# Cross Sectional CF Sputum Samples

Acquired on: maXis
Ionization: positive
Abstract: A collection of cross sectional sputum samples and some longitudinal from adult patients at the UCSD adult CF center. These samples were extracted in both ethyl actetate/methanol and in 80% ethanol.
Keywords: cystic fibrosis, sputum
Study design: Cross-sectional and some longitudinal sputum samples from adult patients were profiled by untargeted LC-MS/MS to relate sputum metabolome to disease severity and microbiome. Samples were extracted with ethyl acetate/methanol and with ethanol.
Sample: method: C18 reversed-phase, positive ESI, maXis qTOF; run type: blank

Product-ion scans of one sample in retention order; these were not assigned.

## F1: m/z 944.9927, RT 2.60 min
175.0257 / 313
266.1390 / 241
393.9858 / 271
455.9571 / 373
486.8392 / 247
524.7633 / 259
649.8727 / 235
720.8182 / 241
722.3882 / 307
747.2618 / 313
900.7205 / 259
914.3024 / 325
926.4847 / 307
944.9908 / 999

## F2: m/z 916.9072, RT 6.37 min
119.9838 / 746
162.0409 / 816
259.0584 / 830
306.0311 / 732
329.7067 / 999
343.1427 / 802
551.1118 / 760
569.9465 / 732
607.9575 / 732
670.6882 / 900
678.8315 / 732
686.8590 / 872
870.8385 / 816
913.3837 / 802

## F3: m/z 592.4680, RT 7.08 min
46.9305 / 127
58.9590 / 129
86.0768 / 368
103.0240 / 121
104.0903 / 898
124.9856 / 588
130.8993 / 121
165.0054 / 158
183.0351 / 129
184.0624 / 999
308.0310 / 119
430.0444 / 127
571.7333 / 142
592.4632 / 674

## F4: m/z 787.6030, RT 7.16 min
155.0543 / 117
184.0618 / 999
186.0757 / 123
284.9594 / 123
339.2809 / 117
347.0087 / 131
352.2798 / 139
443.7132 / 121
458.1329 / 119
523.2978 / 131
603.6364 / 129
605.0048 / 135
605.5477 / 472
606.5513 / 303

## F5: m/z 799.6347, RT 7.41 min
83.0841 / 150
128.9344 / 138
184.0614 / 999
185.0653 / 316
194.9913 / 145
264.2597 / 136
282.2785 / 145
345.9730 / 175
422.7289 / 148
466.0176 / 143
488.0379 / 148
511.2405 / 145
646.4167 / 152
660.4978 / 138

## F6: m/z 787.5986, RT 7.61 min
88.0179 / 138
111.1033 / 132
114.8863 / 134
159.9546 / 179
184.0626 / 999
185.0657 / 183
339.2778 / 138
393.2444 / 121
603.5361 / 132
605.5454 / 703
644.1641 / 170
694.0392 / 138
745.4589 / 151
766.1714 / 130

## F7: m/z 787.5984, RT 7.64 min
68.0589 / 62
138.0363 / 128
183.2313 / 61
184.0623 / 999
185.0682 / 153
186.0673 / 89
339.2824 / 66
354.3129 / 61
497.8094 / 61
549.2840 / 62
603.5321 / 65
605.5443 / 191
606.5501 / 68
614.4427 / 83

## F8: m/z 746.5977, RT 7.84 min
119.9882 / 102
121.1255 / 100
134.9886 / 112
184.0613 / 999
185.0523 / 110
185.0723 / 130
245.1460 / 139
308.8617 / 97
403.9807 / 104
410.9428 / 97
466.9451 / 110
503.0571 / 94
646.6292 / 104
736.8708 / 107

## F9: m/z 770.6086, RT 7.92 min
135.0625 / 102
184.0622 / 999
185.0648 / 97
215.1442 / 115
243.9148 / 84
305.9859 / 95
316.7619 / 115
409.0749 / 97
419.8400 / 86
512.4323 / 90
589.5514 / 94
602.5258 / 94
709.4213 / 90
768.6058 / 84

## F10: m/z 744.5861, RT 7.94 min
132.9772 / 126
156.9864 / 141
168.0195 / 121
177.9972 / 159
184.0634 / 999
194.9829 / 177
283.2708 / 137
305.9267 / 119
308.2957 / 117
309.2913 / 150
470.0255 / 144
603.5327 / 146
620.6790 / 139
744.5837 / 202

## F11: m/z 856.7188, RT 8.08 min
168.0249 / 140
184.0617 / 999
185.0684 / 326
328.0379 / 127
337.6927 / 127
516.7711 / 131
555.3721 / 140
638.4715 / 123
651.1467 / 125
746.5190 / 140
782.5709 / 153
784.0656 / 129
796.6175 / 164
856.7111 / 315

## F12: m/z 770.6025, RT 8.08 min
86.0818 / 128
133.9283 / 126
134.9935 / 132
183.1911 / 128
184.0613 / 999
205.0708 / 133
218.9079 / 150
258.9180 / 128
389.9720 / 117
394.8394 / 109
396.7971 / 117
430.9599 / 141
585.5286 / 128
770.5954 / 246

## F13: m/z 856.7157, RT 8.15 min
134.0017 / 139
134.9908 / 125
184.0621 / 999
185.0628 / 201
222.0987 / 125
435.0918 / 146
579.5445 / 123
601.5206 / 119
675.6238 / 107
698.5220 / 146
717.6197 / 117
747.4902 / 109
794.5807 / 119
856.7094 / 205

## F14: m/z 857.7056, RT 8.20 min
62.0414 / 90
153.8930 / 106
184.0616 / 999
185.0630 / 83
226.9453 / 88
239.1198 / 98
331.1593 / 90
385.0056 / 85
422.2220 / 88
500.8965 / 81
502.8115 / 81
577.5125 / 91
614.5430 / 118
732.2960 / 84

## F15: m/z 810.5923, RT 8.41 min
133.0072 / 86
151.0016 / 79
151.1286 / 80
180.9778 / 92
184.0622 / 999
185.0674 / 169
207.9854 / 305
242.9163 / 79
302.8195 / 80
338.2700 / 90
339.2827 / 86
466.5277 / 76
605.5440 / 118
808.5928 / 159

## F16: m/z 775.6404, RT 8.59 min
86.0775 / 73
120.0753 / 81
124.9872 / 86
163.9903 / 64
179.2301 / 76
184.0621 / 999
185.0644 / 264
186.0624 / 73
204.0810 / 73
205.0876 / 66
397.1174 / 82
759.4515 / 73
772.5182 / 106
772.6210 / 94

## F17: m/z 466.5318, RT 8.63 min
128.9368 / 91
134.0042 / 124
155.0942 / 95
167.0341 / 136
168.0300 / 104
195.1136 / 91
214.2385 / 110
242.2752 / 91
252.8725 / 100
307.1453 / 100
319.2544 / 97
381.9890 / 93
440.2369 / 97
466.5312 / 999

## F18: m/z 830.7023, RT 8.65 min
85.0806 / 152
119.0319 / 128
134.9841 / 113
176.1535 / 119
184.0621 / 999
185.0638 / 278
186.0598 / 115
266.0811 / 128
282.0912 / 117
306.9781 / 119
309.1414 / 117
583.2266 / 117
757.4321 / 159
828.7119 / 126

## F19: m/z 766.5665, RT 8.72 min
83.0642 / 98
97.0879 / 111
108.0668 / 88
184.0619 / 999
185.0648 / 142
221.8501 / 101
259.1641 / 114
368.8011 / 90
397.1255 / 88
523.5941 / 88
649.6150 / 92
654.2796 / 95
708.4688 / 95
762.6089 / 91

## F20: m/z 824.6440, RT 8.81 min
126.0408 / 111
155.1188 / 97
184.0602 / 999
200.9520 / 110
226.9573 / 106
264.2582 / 175
340.9843 / 97
367.2944 / 106
461.0654 / 119
526.2537 / 104
697.4949 / 117
729.0666 / 99
809.0869 / 102
822.6371 / 104

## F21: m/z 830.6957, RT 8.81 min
163.9972 / 113
184.0624 / 999
185.0603 / 110
205.0904 / 120
254.8138 / 110
465.8500 / 110
509.8478 / 113
569.8040 / 106
578.2532 / 95
584.5036 / 97
640.9845 / 122
767.5894 / 103
776.5787 / 95
782.5678 / 95

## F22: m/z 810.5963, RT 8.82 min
146.9695 / 144
170.0669 / 85
184.0623 / 999
207.9895 / 149
270.9677 / 124
472.3582 / 82
522.4717 / 90
557.3087 / 84
603.5336 / 79
625.5181 / 117
627.5267 / 80
628.5425 / 84
756.5580 / 83
808.5887 / 137

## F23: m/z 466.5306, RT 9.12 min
91.0316 / 111
107.9510 / 111
176.0477 / 121
180.9776 / 106
184.8737 / 113
212.0209 / 106
228.9894 / 93
232.2045 / 95
261.1199 / 93
270.3262 / 132
339.2831 / 106
367.0392 / 119
449.8272 / 154
466.5285 / 999

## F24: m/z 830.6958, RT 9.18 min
94.0865 / 84
119.0665 / 76
125.9449 / 76
184.0616 / 999
184.1011 / 103
243.1982 / 77
312.1334 / 81
476.2351 / 73
485.0649 / 73
606.2873 / 83
681.1748 / 72
689.6632 / 72
747.4854 / 87
830.6879 / 153

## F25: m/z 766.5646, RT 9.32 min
99.1142 / 88
104.1023 / 72
134.9932 / 73
145.0848 / 72
146.9659 / 131
184.0602 / 999
185.0594 / 133
233.1689 / 81
316.8609 / 84
338.1965 / 82
362.2637 / 82
389.3280 / 72
406.3093 / 83
575.4962 / 115

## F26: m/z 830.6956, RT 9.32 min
80.0671 / 96
80.8734 / 89
124.9872 / 98
184.0617 / 999
258.8185 / 89
300.7816 / 91
464.6923 / 98
506.8449 / 91
514.7839 / 91
577.5126 / 96
649.4982 / 92
757.5681 / 104
770.5911 / 91
786.5323 / 92

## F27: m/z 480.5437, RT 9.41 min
80.9252 / 110
169.0622 / 100
175.0205 / 108
175.0863 / 116
216.9104 / 106
226.9393 / 98
231.2785 / 110
335.1544 / 112
337.0919 / 170
344.8940 / 108
393.6625 / 125
441.2965 / 100
447.2422 / 100
480.5503 / 999

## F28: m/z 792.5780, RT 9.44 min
91.8721 / 79
146.9653 / 84
167.0005 / 76
184.0622 / 999
185.0626 / 279
267.2613 / 140
287.2361 / 81
352.2755 / 89
605.5483 / 898
605.6340 / 92
606.5524 / 417
607.5542 / 119
655.5970 / 78
735.5308 / 92

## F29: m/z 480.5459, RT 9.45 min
89.0393 / 89
95.0649 / 134
118.1419 / 92
213.0584 / 116
283.2407 / 87
284.3190 / 113
290.2730 / 97
328.8012 / 107
337.1028 / 174
338.0971 / 97
341.2230 / 139
374.2380 / 100
478.5369 / 90
480.5466 / 999

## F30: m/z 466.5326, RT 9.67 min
87.9583 / 108
89.0395 / 115
134.0134 / 97
134.9880 / 117
177.1497 / 126
184.8794 / 157
190.9979 / 119
242.3002 / 132
243.2852 / 104
289.1365 / 101
322.1845 / 112
338.1494 / 104
421.2184 / 97
466.5341 / 999
